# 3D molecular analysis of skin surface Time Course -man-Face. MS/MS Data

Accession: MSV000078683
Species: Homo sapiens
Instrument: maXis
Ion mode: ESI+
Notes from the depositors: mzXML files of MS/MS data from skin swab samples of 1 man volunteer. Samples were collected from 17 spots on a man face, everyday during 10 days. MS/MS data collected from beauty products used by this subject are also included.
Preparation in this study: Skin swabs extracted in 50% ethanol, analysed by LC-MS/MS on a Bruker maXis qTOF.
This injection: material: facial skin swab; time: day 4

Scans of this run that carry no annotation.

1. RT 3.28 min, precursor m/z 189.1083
#Product m/z | RA
171.100 | 100
125.096 | 71
116.948 | 23
171.124 | 23
111.968 | 22
139.108 | 22
153.086 | 22
172.107 | 22
116.929 | 21
180.064 | 18
83.058 | 17
187.080 | 17
107.086 | 17
169.094 | 17
95.913 | 14
126.096 | 13
179.061 | 12
167.967 | 9

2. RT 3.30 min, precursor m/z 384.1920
#Product m/z | RA
255.829 | 100
263.152 | 89
303.148 | 89
180.125 | 85
233.081 | 80
373.215 | 80
340.171 | 72
382.180 | 69
219.083 | 68
228.185 | 68
294.147 | 68
300.100 | 66
223.084 | 63
298.977 | 63
321.072 | 62
326.858 | 60
259.952 | 58
173.124 | 57

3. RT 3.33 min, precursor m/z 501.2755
#Product m/z | RA
499.193 | 100
285.178 | 24
170.063 | 24
233.078 | 24
267.144 | 24
184.860 | 23
384.211 | 23
449.710 | 23
479.274 | 23
241.132 | 22
494.544 | 22
111.050 | 22
120.081 | 21
303.096 | 21
305.148 | 21
476.233 | 21
234.085 | 20
283.176 | 20

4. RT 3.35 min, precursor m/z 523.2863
#Product m/z | RA
283.168 | 100
371.220 | 72
275.078 | 69
133.090 | 67
225.155 | 67
514.797 | 66
343.114 | 64
479.784 | 63
267.118 | 62
360.706 | 62
514.319 | 62
245.113 | 61
271.000 | 61
363.099 | 61
492.784 | 60
111.043 | 59
345.200 | 59
463.275 | 56

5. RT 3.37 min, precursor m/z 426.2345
#Product m/z | RA
423.239 | 100
399.863 | 90
415.245 | 83
271.069 | 76
359.739 | 75
197.110 | 72
417.729 | 69
276.000 | 64
415.730 | 64
288.147 | 61
327.185 | 61
181.056 | 60
217.096 | 60
359.082 | 60
133.083 | 57
254.138 | 57
325.237 | 57
418.246 | 57

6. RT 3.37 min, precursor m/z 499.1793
#Product m/z | RA
185.074 | 100
383.213 | 86
414.242 | 71
384.117 | 69
444.987 | 69
466.214 | 63
478.719 | 63
196.922 | 59
439.112 | 57
472.743 | 52
456.102 | 51
497.514 | 51
272.168 | 50
246.140 | 49
497.176 | 48
168.949 | 47
325.973 | 47
258.053 | 45

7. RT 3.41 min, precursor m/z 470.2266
#Product m/z | RA
468.267 | 100
426.911 | 73
467.771 | 61
460.250 | 58
446.155 | 53
467.190 | 51
282.181 | 50
285.131 | 49
287.242 | 48
345.152 | 48
252.130 | 47
379.171 | 46
311.178 | 45
219.130 | 44
464.304 | 44
175.088 | 42
394.199 | 42
459.236 | 42

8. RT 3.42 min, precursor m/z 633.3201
#Product m/z | RA
623.346 | 100
192.087 | 80
619.132 | 74
560.206 | 68
631.730 | 67
337.186 | 65
631.332 | 64
533.051 | 62
363.186 | 61
385.839 | 59
567.812 | 58
219.098 | 57
143.115 | 53
305.155 | 53
275.157 | 51
630.809 | 51
159.091 | 48
462.209 | 46

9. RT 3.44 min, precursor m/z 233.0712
#Product m/z | RA
105.075 | 100
182.070 | 86
207.940 | 70
155.092 | 69
176.107 | 67
116.957 | 66
231.086 | 66
227.074 | 59
170.165 | 56
218.936 | 50
183.049 | 45

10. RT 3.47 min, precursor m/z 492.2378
#Product m/z | RA
489.922 | 100
482.243 | 81
396.670 | 80
403.046 | 77
120.084 | 74
479.572 | 70
386.161 | 68
444.904 | 68
472.294 | 68
155.070 | 67
488.918 | 67
245.192 | 65
479.240 | 64
479.890 | 64
469.392 | 62
481.269 | 61
367.287 | 55
442.535 | 52

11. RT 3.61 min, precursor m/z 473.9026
#Product m/z | RA
472.239 | 100
287.154 | 90
433.019 | 62
217.101 | 52
303.124 | 52
471.213 | 50
210.118 | 48
471.904 | 48
187.061 | 44
262.148 | 42
305.151 | 42
471.163 | 42
274.102 | 42
313.207 | 42
429.254 | 40
219.142 | 38
328.118 | 38
387.193 | 38

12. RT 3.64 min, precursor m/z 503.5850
#Product m/z | RA
496.271 | 100
501.935 | 90
501.259 | 71
467.401 | 44
501.596 | 38
400.687 | 37
353.687 | 35
251.093 | 35
255.129 | 35
202.112 | 33
429.279 | 33
78.879 | 31
158.076 | 31
415.195 | 31
305.150 | 29
442.166 | 29
481.260 | 28
489.261 | 28

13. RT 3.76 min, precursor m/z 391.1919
#Product m/z | RA
389.195 | 100
239.158 | 73
364.196 | 68
373.185 | 67
294.192 | 58
181.083 | 57
319.200 | 57
330.126 | 57
384.734 | 53
167.025 | 52
299.277 | 52
234.857 | 51
247.153 | 51
263.068 | 48
350.178 | 48
231.108 | 47
285.078 | 47
180.088 | 46

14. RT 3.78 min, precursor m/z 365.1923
#Product m/z | RA
365.191 | 100
257.082 | 48
260.710 | 41
263.200 | 39
313.662 | 39
105.073 | 37
363.178 | 33
97.983 | 31
247.203 | 31
309.160 | 31
347.215 | 31
167.070 | 30
195.134 | 30
225.087 | 30
233.145 | 29
290.181 | 29
291.199 | 29
152.046 | 28

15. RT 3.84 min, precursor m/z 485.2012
#Product m/z | RA
483.256 | 100
461.983 | 43
434.168 | 41
384.941 | 38
151.113 | 36
413.401 | 36
167.061 | 36
467.222 | 36
133.092 | 35
438.179 | 34
437.434 | 33
442.155 | 33
453.739 | 33
412.268 | 33
440.194 | 33
468.285 | 33
469.267 | 33
176.089 | 32

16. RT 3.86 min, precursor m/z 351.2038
#Product m/z | RA
349.199 | 100
349.164 | 64
329.198 | 38
211.069 | 36
128.059 | 34
349.050 | 34
199.059 | 34
317.169 | 34
112.082 | 28
308.257 | 27
286.905 | 25
289.100 | 25
293.125 | 25
349.284 | 25
188.125 | 23
265.141 | 23
328.150 | 23
349.310 | 14

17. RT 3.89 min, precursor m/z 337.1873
#Product m/z | RA
335.186 | 100
303.233 | 55
319.213 | 41
130.085 | 38
76.072 | 38
277.225 | 38
137.059 | 35
181.094 | 35
195.044 | 35
261.257 | 35
313.140 | 34
147.071 | 32
101.062 | 30
119.087 | 30
149.137 | 29
335.139 | 29
303.096 | 28
251.123 | 27

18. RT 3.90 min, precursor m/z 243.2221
#Product m/z | RA
235.085 | 100
176.937 | 89
97.102 | 82
154.067 | 80
195.100 | 71
209.150 | 59
191.137 | 54
201.185 | 23
185.123 | 12

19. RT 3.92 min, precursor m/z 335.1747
#Product m/z | RA
282.058 | 100
201.055 | 98
296.097 | 75
333.149 | 74
218.112 | 66
172.802 | 64
167.069 | 54
311.143 | 52
278.147 | 51
251.124 | 48
201.123 | 44
287.992 | 44
237.113 | 43
291.165 | 43
220.796 | 34
293.176 | 25
290.805 | 11

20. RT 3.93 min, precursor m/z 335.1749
#Product m/z | RA
333.174 | 100
333.201 | 62
260.084 | 50
324.161 | 47
289.226 | 40
235.134 | 39
237.192 | 38
179.203 | 37
241.145 | 37
109.064 | 34
323.685 | 34
271.040 | 34
333.112 | 34
315.950 | 33
332.129 | 31
275.092 | 30
301.063 | 29
287.141 | 28

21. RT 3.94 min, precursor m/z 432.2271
#Product m/z | RA
293.223 | 100
126.132 | 98
429.201 | 98
119.050 | 94
413.105 | 94
304.131 | 92
399.228 | 92
293.182 | 88
429.267 | 88
139.115 | 87
328.670 | 87
411.141 | 87
417.266 | 85
385.113 | 81
125.097 | 79
413.327 | 79
430.720 | 79
181.086 | 77

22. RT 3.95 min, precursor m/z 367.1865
#Product m/z | RA
365.201 | 100
155.003 | 83
230.140 | 78
267.119 | 78
208.055 | 72
297.170 | 72
223.097 | 71
91.062 | 68
181.043 | 68
171.098 | 65
285.168 | 65
182.124 | 63
247.112 | 63
365.124 | 58
263.162 | 57
113.060 | 55
134.977 | 54
255.082 | 51

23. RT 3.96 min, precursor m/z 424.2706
#Product m/z | RA
409.178 | 100
288.187 | 95
303.093 | 90
311.224 | 89
421.165 | 80
422.260 | 75
422.217 | 74
167.079 | 72
207.163 | 70
390.195 | 70
380.251 | 64
273.187 | 62
403.725 | 61
332.223 | 59
335.179 | 59
145.099 | 57
376.089 | 57
153.056 | 54

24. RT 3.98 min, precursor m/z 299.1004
#Product m/z | RA
297.149 | 100
166.054 | 66
109.983 | 63
257.244 | 61
199.079 | 56
279.256 | 55
203.238 | 53
241.067 | 52
142.096 | 51
143.995 | 49
109.099 | 48
111.079 | 48
261.103 | 48
139.040 | 46
135.005 | 45
160.094 | 45
250.087 | 45
257.046 | 44

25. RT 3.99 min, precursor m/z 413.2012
#Product m/z | RA
413.207 | 100
411.199 | 55
227.167 | 47
227.266 | 38
331.038 | 38
183.095 | 37
397.161 | 37
411.157 | 37
165.096 | 35
341.152 | 35
293.173 | 34
295.203 | 34
299.104 | 34
397.215 | 34
127.072 | 34
175.033 | 34
354.144 | 32
387.166 | 31

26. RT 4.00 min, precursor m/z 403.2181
#Product m/z | RA
388.220 | 100
227.126 | 95
263.093 | 90
246.152 | 89
206.107 | 79
97.102 | 76
159.066 | 74
131.088 | 73
217.108 | 71
309.198 | 71
387.194 | 71
208.983 | 69
385.226 | 69
158.201 | 65
401.213 | 61
219.089 | 56
219.139 | 55
245.136 | 52

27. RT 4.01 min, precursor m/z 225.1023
#Product m/z | RA
130.085 | 100
112.922 | 97
214.066 | 93
189.136 | 85
210.259 | 85
111.052 | 78
144.998 | 76
216.086 | 76
167.143 | 75
99.037 | 73
133.177 | 73
147.042 | 73
191.183 | 71
165.132 | 69
185.098 | 68
112.954 | 66
183.121 | 66
200.976 | 66

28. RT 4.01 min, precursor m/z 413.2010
#Product m/z | RA
411.211 | 100
217.158 | 71
231.137 | 66
187.088 | 63
261.096 | 63
171.043 | 59
236.081 | 58
120.084 | 54
189.059 | 51
351.172 | 51
219.074 | 50
135.000 | 49
327.124 | 49
175.107 | 47
342.141 | 47
121.001 | 45
229.142 | 45
257.097 | 45

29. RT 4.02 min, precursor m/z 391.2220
#Product m/z | RA
373.224 | 100
374.223 | 40
174.136 | 27
245.142 | 26
231.121 | 25
292.868 | 24
354.252 | 24
335.270 | 24
375.244 | 23
121.028 | 22
213.103 | 22
262.119 | 22
203.130 | 22
218.149 | 22
149.015 | 21
243.027 | 21
302.172 | 21
171.116 | 21

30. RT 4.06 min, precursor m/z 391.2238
#Product m/z | RA
373.224 | 100
149.021 | 68
304.672 | 63
245.140 | 59
217.141 | 53
374.232 | 53
349.173 | 51
215.169 | 50
322.926 | 49
327.150 | 49
380.708 | 48
389.151 | 48
227.125 | 45
231.127 | 44
277.139 | 44
279.297 | 44
311.179 | 43
258.178 | 42

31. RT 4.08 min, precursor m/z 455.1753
#Product m/z | RA
396.397 | 100
427.002 | 85
293.947 | 82
160.009 | 80
396.214 | 79
123.044 | 70
373.242 | 69
376.201 | 65
396.301 | 65
418.833 | 65
339.930 | 63
429.498 | 62
171.137 | 61
290.914 | 61
355.036 | 61
317.116 | 59
421.288 | 59
231.062 | 56

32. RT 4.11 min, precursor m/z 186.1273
#Product m/z | RA
145.107 | 100
128.105 | 39
91.869 | 37
109.104 | 34
99.065 | 33
125.090 | 33
139.108 | 32
107.084 | 30
165.109 | 30
181.124 | 30
127.098 | 28
143.995 | 27
163.119 | 27
97.967 | 26
141.126 | 24
163.069 | 23
128.982 | 23
145.929 | 23

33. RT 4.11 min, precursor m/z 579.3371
#Product m/z | RA
225.057 | 100
355.134 | 89
575.899 | 83
352.192 | 78
277.139 | 73
321.126 | 70
358.141 | 70
369.097 | 66
172.978 | 64
265.154 | 64
375.314 | 62
577.371 | 61
380.308 | 59
263.197 | 58
195.098 | 55
263.129 | 55
518.146 | 55
109.064 | 53

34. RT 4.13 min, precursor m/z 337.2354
#Product m/z | RA
234.180 | 100
322.108 | 58
168.166 | 56
268.079 | 56
285.175 | 52
291.192 | 52
288.117 | 51
185.043 | 49
335.190 | 48
126.054 | 46
131.045 | 46
335.161 | 46
279.240 | 45
193.948 | 44
198.089 | 43
295.135 | 38
326.150 | 38
273.101 | 37

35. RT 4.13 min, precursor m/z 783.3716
#Product m/z | RA
621.356 | 100
162.080 | 58
551.194 | 58
389.095 | 53
701.802 | 53
373.192 | 52
780.088 | 48
349.054 | 47
621.126 | 47
719.331 | 47
250.128 | 46
427.200 | 46
360.147 | 42
544.389 | 42
623.357 | 42
285.757 | 41
559.831 | 41
771.844 | 41

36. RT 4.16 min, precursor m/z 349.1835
#Product m/z | RA
297.781 | 100
347.184 | 93
193.123 | 90
183.106 | 79
293.179 | 74
93.068 | 71
204.855 | 69
129.073 | 66
141.096 | 62
182.947 | 62
333.153 | 62
309.153 | 61
151.081 | 57
273.131 | 57
347.242 | 56
202.166 | 54
210.823 | 54
311.193 | 52

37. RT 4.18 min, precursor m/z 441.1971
#Product m/z | RA
334.263 | 100
439.226 | 86
219.167 | 85
315.237 | 83
361.203 | 70
275.208 | 68
297.140 | 67
342.113 | 67
385.118 | 62
379.165 | 61
183.079 | 59
339.222 | 59
308.111 | 56
187.024 | 52
225.114 | 52
404.755 | 50
439.310 | 50
438.274 | 47

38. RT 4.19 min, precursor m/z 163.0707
#Product m/z | RA
163.075 | 100
105.075 | 35
144.003 | 33
105.037 | 32
145.037 | 29

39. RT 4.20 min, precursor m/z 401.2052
#Product m/z | RA
308.160 | 100
300.169 | 95
295.071 | 83
384.216 | 82
357.106 | 72
374.051 | 68
129.159 | 65
303.073 | 65
363.252 | 65
125.088 | 60
213.113 | 60
383.246 | 60
227.124 | 58
249.113 | 58
297.936 | 58
399.211 | 58
285.216 | 54
102.946 | 49

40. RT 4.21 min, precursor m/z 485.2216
#Product m/z | RA
331.684 | 100
255.044 | 78
419.257 | 78
261.113 | 76
449.298 | 72
185.091 | 71
340.128 | 71
161.852 | 69
191.068 | 69
302.131 | 69
417.161 | 67
173.054 | 62
221.130 | 62
451.330 | 62
257.114 | 60
458.189 | 60
369.197 | 59
126.992 | 55

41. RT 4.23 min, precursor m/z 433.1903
#Product m/z | RA
111.043 | 100
227.132 | 90
413.195 | 80
348.173 | 69
245.135 | 68
109.991 | 66
236.087 | 64
231.123 | 60
261.112 | 60
209.081 | 57
295.224 | 54
368.256 | 54
165.094 | 53
305.186 | 53
137.055 | 51
431.274 | 51
221.142 | 50
415.187 | 50

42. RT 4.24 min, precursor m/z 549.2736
#Product m/z | RA
547.301 | 100
479.562 | 95
151.041 | 88
354.267 | 87
379.183 | 85
399.258 | 80
125.101 | 78
523.100 | 77
315.151 | 73
393.234 | 73
411.266 | 73
317.179 | 68
487.110 | 68
428.739 | 67
433.243 | 65
485.193 | 62
519.006 | 62
295.173 | 60

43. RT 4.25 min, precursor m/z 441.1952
#Product m/z | RA
247.118 | 100
398.948 | 95
145.101 | 92
269.230 | 87
421.235 | 82
386.673 | 74
439.221 | 73
439.253 | 69
382.162 | 66
415.123 | 65
122.110 | 63
315.183 | 63
327.236 | 63
227.125 | 61
397.117 | 61
172.206 | 58
268.154 | 58
345.130 | 58

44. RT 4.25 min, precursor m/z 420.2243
#Product m/z | RA
401.219 | 100
227.128 | 34
213.114 | 27
336.218 | 25
189.010 | 23
107.082 | 21
245.131 | 21
362.204 | 20
369.234 | 20
368.119 | 20
357.026 | 19
248.070 | 19
191.071 | 18
304.186 | 18
167.027 | 17
207.100 | 17
337.204 | 17
402.206 | 17

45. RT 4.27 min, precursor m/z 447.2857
#Product m/z | RA
447.281 | 100
445.258 | 75
402.211 | 70
249.156 | 68
433.255 | 64
129.102 | 62
212.949 | 62
307.164 | 62
377.112 | 58
400.879 | 58
433.194 | 57
105.071 | 55
332.764 | 55
429.207 | 55
233.069 | 54
445.298 | 54
391.242 | 52
358.072 | 51

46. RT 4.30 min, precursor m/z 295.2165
#Product m/z | RA
277.215 | 100
187.154 | 60
217.194 | 59
161.915 | 58
233.191 | 57
255.260 | 53
243.198 | 52
275.268 | 50
99.077 | 49
149.062 | 47
204.155 | 46
278.217 | 46
167.143 | 43
208.903 | 43
242.203 | 43
279.237 | 43
257.239 | 42
111.081 | 40

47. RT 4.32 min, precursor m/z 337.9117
#Product m/z | RA
277.176 | 100
247.986 | 96
180.987 | 87
97.995 | 85
161.096 | 75
293.180 | 69
291.193 | 65
336.217 | 63
142.904 | 62
223.097 | 60
275.981 | 56
335.173 | 56
181.810 | 52
277.209 | 50
245.202 | 48

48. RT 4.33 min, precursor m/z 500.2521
#Product m/z | RA
497.234 | 100
265.161 | 94
498.600 | 82
107.086 | 77
255.152 | 76
121.063 | 73
271.086 | 73
354.261 | 69
457.192 | 69
416.162 | 66
365.090 | 61
401.290 | 61
480.362 | 61
288.973 | 60
402.419 | 60
497.268 | 60
322.198 | 56
498.263 | 56

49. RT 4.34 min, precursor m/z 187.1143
#Product m/z | RA
99.008 | 100
166.077 | 98
101.987 | 94
125.985 | 93
184.106 | 93
95.085 | 91
129.023 | 89
163.108 | 87
146.054 | 85
141.089 | 83
143.991 | 83
162.010 | 83
165.055 | 82
172.899 | 76
185.104 | 70
174.981 | 65
170.058 | 63
171.098 | 50

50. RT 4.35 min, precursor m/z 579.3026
#Product m/z | RA
337.199 | 100
577.341 | 62
179.091 | 58
491.875 | 56
351.195 | 53
369.139 | 50
327.107 | 47
319.822 | 46
140.065 | 45
347.234 | 44
437.221 | 44
170.976 | 43
559.285 | 43
397.126 | 42
463.289 | 42
401.246 | 41
431.224 | 40
191.096 | 39

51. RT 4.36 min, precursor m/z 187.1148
#Product m/z | RA
187.119 | 100
87.866 | 24
99.869 | 21
135.948 | 21
185.112 | 21
175.033 | 21
123.044 | 20
128.102 | 20
139.131 | 19
171.095 | 19
167.105 | 18
114.962 | 18
125.098 | 18
143.087 | 18
118.967 | 17
171.140 | 17
97.963 | 17
127.095 | 16

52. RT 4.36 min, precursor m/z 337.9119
#Product m/z | RA
261.189 | 100
109.068 | 94
281.954 | 92
251.073 | 91
336.193 | 89
304.161 | 87
123.079 | 83
233.066 | 81
313.215 | 81
336.116 | 77
127.066 | 74
321.201 | 72
333.254 | 68
279.160 | 64
335.124 | 64
335.194 | 60
335.225 | 58
137.982 | 55

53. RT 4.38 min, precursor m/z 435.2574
#Product m/z | RA
399.242 | 100
269.169 | 98
417.267 | 94
245.134 | 87
398.237 | 87
314.166 | 85
319.157 | 83
317.388 | 81
323.184 | 81
118.885 | 80
433.226 | 80
327.167 | 78
416.251 | 78
347.189 | 76
133.101 | 72
209.084 | 72
262.214 | 70
433.265 | 70

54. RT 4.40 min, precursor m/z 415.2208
#Product m/z | RA
397.224 | 100
270.109 | 96
227.124 | 90
225.104 | 88
169.120 | 84
396.166 | 84
198.033 | 82
174.896 | 76
377.147 | 76
107.088 | 71
413.246 | 71
132.054 | 69
191.770 | 69
351.198 | 67
380.319 | 67
259.076 | 63
412.222 | 63
182.078 | 61

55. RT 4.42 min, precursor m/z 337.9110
#Product m/z | RA
261.108 | 100
335.149 | 94
303.235 | 89
205.835 | 87
239.131 | 87
281.248 | 85
309.215 | 85
141.049 | 81
288.045 | 74
321.186 | 74
335.215 | 70
123.083 | 65
271.157 | 61
105.991 | 59
317.217 | 54
198.178 | 50
321.225 | 41
333.279 | 31

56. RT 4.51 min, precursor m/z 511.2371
#Product m/z | RA
509.315 | 100
509.267 | 90
344.195 | 83
469.314 | 76
215.092 | 73
99.093 | 66
125.057 | 63
249.169 | 60
196.030 | 57
301.166 | 56
448.239 | 56
251.061 | 54
295.145 | 54
249.087 | 53
346.170 | 53
227.164 | 51
261.151 | 51
475.296 | 50

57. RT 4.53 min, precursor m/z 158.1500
#Product m/z | RA
97.987 | 100
141.963 | 84
140.974 | 81
97.018 | 63
102.091 | 61
126.972 | 39

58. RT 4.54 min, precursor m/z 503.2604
#Product m/z | RA
227.957 | 100
501.278 | 94
433.770 | 84
177.128 | 80
434.239 | 75
346.152 | 72
301.163 | 70
467.286 | 70
347.761 | 66
275.042 | 64
418.002 | 64
467.329 | 62
440.269 | 56
271.164 | 55
362.228 | 53
110.058 | 52
487.287 | 52
165.050 | 50

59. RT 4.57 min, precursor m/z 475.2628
#Product m/z | RA
475.260 | 100
250.179 | 87
159.996 | 69
388.154 | 63
267.116 | 44
97.010 | 42
123.121 | 42
229.088 | 40
307.155 | 40
251.115 | 38
259.725 | 38
457.294 | 38
327.049 | 36
141.068 | 35
273.174 | 34
358.009 | 34
434.886 | 29
473.251 | 29

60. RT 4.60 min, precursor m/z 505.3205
#Product m/z | RA
188.097 | 100
263.142 | 88
170.131 | 83
133.099 | 81
121.080 | 80
503.280 | 76
225.129 | 75
313.204 | 75
130.063 | 73
237.018 | 71
435.321 | 69
463.186 | 68
503.342 | 64
351.243 | 63
333.160 | 61
361.228 | 61
373.219 | 61
279.157 | 59

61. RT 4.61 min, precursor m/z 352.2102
#Product m/z | RA
256.046 | 100
331.226 | 98
137.055 | 94
335.263 | 86
317.201 | 84
318.222 | 76
261.775 | 74
165.091 | 73
291.223 | 73
263.165 | 69
290.171 | 69
350.267 | 69
100.920 | 65
315.961 | 61
292.913 | 57
350.166 | 57
157.086 | 53
245.092 | 53

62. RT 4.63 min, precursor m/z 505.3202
#Product m/z | RA
325.219 | 100
503.329 | 100
203.075 | 93
177.046 | 89
290.106 | 89
247.087 | 87
471.360 | 86
503.235 | 86
142.077 | 80
378.102 | 79
444.962 | 79
161.090 | 75
421.296 | 75
469.232 | 75
455.291 | 70
473.246 | 70
225.147 | 68
311.814 | 68

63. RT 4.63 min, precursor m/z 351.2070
#Product m/z | RA
351.212 | 100
349.204 | 47
349.269 | 31
326.922 | 29
181.078 | 27
255.024 | 27
211.095 | 26
294.233 | 24
309.986 | 24
123.044 | 22
322.872 | 22
209.121 | 21
179.069 | 21
215.066 | 20
340.182 | 20
218.948 | 19
348.273 | 19
335.153 | 18

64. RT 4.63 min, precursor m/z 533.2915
#Product m/z | RA
531.268 | 100
261.189 | 84
316.173 | 80
175.953 | 72
305.165 | 72
323.180 | 72
157.081 | 70
333.123 | 69
357.131 | 69
383.217 | 69
263.123 | 66
515.272 | 64
331.139 | 61
247.146 | 59
345.078 | 58
515.381 | 58
328.194 | 56
347.909 | 56

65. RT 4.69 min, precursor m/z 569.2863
#Product m/z | RA
567.323 | 100
281.169 | 51
567.268 | 51
498.213 | 49
336.157 | 44
237.113 | 43
300.908 | 42
475.245 | 42
337.929 | 41
204.149 | 40
566.259 | 39
360.174 | 38
535.316 | 38
307.172 | 38
393.182 | 37
354.122 | 34
371.135 | 34
428.299 | 34

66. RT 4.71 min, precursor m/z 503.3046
#Product m/z | RA
501.287 | 100
187.056 | 96
501.302 | 95
265.145 | 91
309.199 | 80
458.320 | 80
159.116 | 75
182.086 | 73
283.205 | 71
487.388 | 69
500.262 | 69
149.094 | 67
353.182 | 67
78.994 | 65
210.179 | 65
277.016 | 65
337.103 | 65
154.125 | 64

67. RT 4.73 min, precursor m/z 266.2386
#Product m/z | RA
236.236 | 100
109.102 | 86
87.946 | 69
149.086 | 68
264.167 | 68
247.138 | 62
264.235 | 57
264.122 | 56
248.228 | 47
161.946 | 46
241.117 | 46
137.960 | 42
227.930 | 32
115.888 | 29
91.925 | 28

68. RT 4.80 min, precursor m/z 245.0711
#Product m/z | RA
127.070 | 100
160.036 | 98
225.135 | 98
191.118 | 92
133.102 | 90
135.120 | 84
188.117 | 80
109.100 | 76
243.236 | 76
243.037 | 71
227.161 | 67
153.150 | 29

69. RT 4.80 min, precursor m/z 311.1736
#Product m/z | RA
309.210 | 100
139.075 | 74
111.117 | 64
105.053 | 63
296.237 | 58
234.107 | 52
248.237 | 50
211.153 | 49
301.105 | 49
275.198 | 45
293.173 | 44
220.093 | 42
265.151 | 42
224.100 | 37
181.075 | 36
231.214 | 36
269.149 | 36
309.163 | 36

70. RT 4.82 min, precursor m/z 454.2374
#Product m/z | RA
227.050 | 100
171.052 | 70
265.139 | 69
272.218 | 55
439.247 | 51
161.078 | 50
338.164 | 49
240.228 | 48
385.172 | 48
435.297 | 46
293.156 | 45
439.330 | 45
451.338 | 44
248.178 | 43
451.309 | 43
435.235 | 40
451.237 | 40
308.155 | 39

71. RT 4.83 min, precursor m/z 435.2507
#Product m/z | RA
245.080 | 100
149.094 | 47
139.057 | 40
306.175 | 39
328.217 | 39
211.130 | 38
327.874 | 38
109.102 | 36
219.167 | 35
313.177 | 34
387.253 | 33
245.142 | 29
273.112 | 29
243.084 | 29
339.252 | 29
433.290 | 29
291.186 | 28
402.144 | 26

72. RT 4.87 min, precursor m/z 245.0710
#Product m/z | RA
135.051 | 100
183.098 | 63
208.903 | 62
229.021 | 58
205.137 | 56
240.218 | 53
178.984 | 50
219.198 | 46
243.223 | 40
84.094 | 38
140.171 | 28

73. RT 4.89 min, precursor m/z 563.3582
#Product m/z | RA
561.343 | 100
547.122 | 98
493.284 | 97
561.853 | 97
181.048 | 84
363.201 | 84
249.172 | 82
467.156 | 82
427.133 | 80
139.047 | 79
109.062 | 74
499.536 | 74
507.410 | 74
388.215 | 72
167.063 | 70
233.121 | 70
261.106 | 70
339.111 | 69

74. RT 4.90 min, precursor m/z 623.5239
#Product m/z | RA
323.262 | 100
250.153 | 55
375.707 | 50
271.282 | 45
495.204 | 45
621.299 | 45
421.161 | 43
586.339 | 42
621.408 | 42
605.403 | 40
588.360 | 39
324.260 | 39
621.364 | 39
599.682 | 38
620.388 | 37
413.283 | 36
159.118 | 35
418.926 | 34
